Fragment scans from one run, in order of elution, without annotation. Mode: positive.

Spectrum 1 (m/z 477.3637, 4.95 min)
- MAJOR (>30%): 59.064; 195.034; 416.990; 417.163; 417.328; 445.358; 477.370

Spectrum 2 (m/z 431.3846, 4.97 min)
- MAJOR (>30%): 195.036; 237.083
- MODERATE (5-30%): 116.969
- MINOR (<5%): 88.939; 134.979; 152.992; 165.091

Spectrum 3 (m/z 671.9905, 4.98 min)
- MAJOR (>30%): 441.992; 618.004; 671.991
- MODERATE (5-30%): 339.882; 371.876; 459.997; 477.967; 636.008; 636.036
- MINOR (<5%): 195.044; 355.892

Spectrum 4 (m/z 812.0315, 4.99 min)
- MAJOR (>30%): 618.005; 812.032
- MODERATE (5-30%): 441.987
- MINOR (<5%): 184.072; 533.902; 575.956; 617.172; 618.181

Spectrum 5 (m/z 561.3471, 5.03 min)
- MAJOR (>30%): 561.344
- MODERATE (5-30%): 363.257; 457.330; 483.312; 501.321; 543.338
- MINOR (<5%): 151.075; 195.034; 233.149; 235.026; 363.273; 439.321; 445.379; 455.340; 473.314; 499.368

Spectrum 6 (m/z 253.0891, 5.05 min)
- MAJOR (>30%): 59.065; 116.968; 195.036
- MODERATE (5-30%): 134.977; 253.089
- MINOR (<5%): 88.939; 114.953; 152.991

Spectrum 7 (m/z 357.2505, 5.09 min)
- MAJOR (>30%): 162.947; 348.246; 357.249
- MODERATE (5-30%): 104.107; 118.922; 136.930; 136.945; 184.073; 222.027; 236.237
- MINOR (<5%): 120.940

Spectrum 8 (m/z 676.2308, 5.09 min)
- MAJOR (>30%): 184.073
- MODERATE (5-30%): 125.000; 185.074; 616.182; 657.532
- MINOR (<5%): 86.098; 673.372; 673.437; 674.408

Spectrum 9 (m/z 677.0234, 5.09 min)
- MAJOR (>30%): 184.073
- MODERATE (5-30%): 185.076
- MINOR (<5%): 86.098; 125.000; 658.535; 674.412

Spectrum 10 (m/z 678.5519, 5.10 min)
- MAJOR (>30%): 184.073; 678.551
- MODERATE (5-30%): 185.076; 186.077
- MINOR (<5%): 86.099; 125.000; 187.080; 660.544; 675.541; 676.393

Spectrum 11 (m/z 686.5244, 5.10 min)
- MAJOR (>30%): 686.526
- MODERATE (5-30%): 184.071; 184.082; 492.463; 514.456; 638.444; 638.466; 656.994; 675.542
- MINOR (<5%): 86.097; 185.074; 186.074; 236.237; 355.104; 474.470; 677.535

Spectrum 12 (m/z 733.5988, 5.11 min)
- MAJOR (>30%): 675.541
- MODERATE (5-30%): 184.073; 733.596

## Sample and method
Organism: Homo sapiens
Study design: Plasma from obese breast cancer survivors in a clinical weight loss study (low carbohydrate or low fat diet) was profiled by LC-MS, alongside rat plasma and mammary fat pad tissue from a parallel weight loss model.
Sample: material: plasma; method: QTOF positive mode
Title: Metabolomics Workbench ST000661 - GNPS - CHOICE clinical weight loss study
